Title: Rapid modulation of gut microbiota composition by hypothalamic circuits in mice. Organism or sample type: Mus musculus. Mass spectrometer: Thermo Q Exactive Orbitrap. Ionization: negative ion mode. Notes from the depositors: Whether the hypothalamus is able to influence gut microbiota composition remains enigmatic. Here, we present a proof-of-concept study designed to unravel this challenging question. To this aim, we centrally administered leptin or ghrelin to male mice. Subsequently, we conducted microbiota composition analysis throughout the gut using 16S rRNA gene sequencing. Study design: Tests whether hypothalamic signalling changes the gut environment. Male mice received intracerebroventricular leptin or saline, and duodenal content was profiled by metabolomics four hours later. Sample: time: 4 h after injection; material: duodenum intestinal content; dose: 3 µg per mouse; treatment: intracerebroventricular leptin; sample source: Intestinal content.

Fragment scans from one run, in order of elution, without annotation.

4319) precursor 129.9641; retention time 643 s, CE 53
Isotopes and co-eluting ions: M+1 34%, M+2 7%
mass | 54.9959 | 65.6834 | 66.1582 | 71.1701 | 89.2264 | 93.4836 | 97.3541
RelativeIntensity | 80 | 96 | 88 | 95 | 94 | 100 | 92

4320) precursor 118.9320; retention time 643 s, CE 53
mass | 72.8236 | 75.3528 | 77.7273 | 89.5488 | 91.9915 | 105.6919
RelativeIntensity | 26 | 25 | 25 | 26 | 100 | 26

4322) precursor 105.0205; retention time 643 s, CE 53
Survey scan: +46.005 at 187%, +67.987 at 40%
mass | 59.0138 | 72.9936 | 75.0093 | 105.0206
RelativeIntensity | 65 | 35 | 24 | 100

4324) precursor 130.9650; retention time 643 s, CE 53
mass | 56.3863 | 82.1543
RelativeIntensity | 90 | 100

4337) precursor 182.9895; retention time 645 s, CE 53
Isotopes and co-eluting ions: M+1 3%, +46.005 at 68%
mass | 68.9958 | 112.9871
RelativeIntensity | 100 | 22

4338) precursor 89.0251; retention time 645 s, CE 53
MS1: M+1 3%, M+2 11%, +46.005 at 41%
mass | 53.0397 | 59.6662 | 60.0940 | 62.1432 | 63.6993 | 64.7440 | 67.5116 | 71.0139 | 89.0252
RelativeIntensity | 2 | 2 | 2 | 2 | 2 | 2 | 2 | 4 | 100

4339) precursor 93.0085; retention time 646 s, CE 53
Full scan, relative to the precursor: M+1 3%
mass | 91.9910 | 93.0102
RelativeIntensity | 100 | 54

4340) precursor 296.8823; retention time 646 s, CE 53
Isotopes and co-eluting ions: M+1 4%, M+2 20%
mass | 54.5559 | 59.9210 | 69.5024 | 91.9919 | 93.4200 | 128.9613 | 180.3882
RelativeIntensity | 18 | 22 | 21 | 100 | 21 | 27 | 24

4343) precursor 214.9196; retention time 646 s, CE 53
mass | 56.0266 | 87.8803 | 91.9925 | 127.9113 | 130.1446
RelativeIntensity | 30 | 33 | 100 | 33 | 31

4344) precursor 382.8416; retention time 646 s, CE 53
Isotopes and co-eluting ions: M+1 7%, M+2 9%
mass | 73.9703 | 76.9487 | 82.0436 | 91.9932 | 128.9611 | 197.2290 | 330.6836 | 335.7509
RelativeIntensity | 26 | 24 | 22 | 100 | 47 | 31 | 31 | 34

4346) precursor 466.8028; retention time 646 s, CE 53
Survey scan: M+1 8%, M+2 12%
mass | 91.9930 | 136.0726 | 203.9958 | 307.7987
RelativeIntensity | 100 | 29 | 27 | 30

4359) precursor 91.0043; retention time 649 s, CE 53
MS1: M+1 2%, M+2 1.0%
mass | 67.4840 | 73.1100
RelativeIntensity | 100 | 92
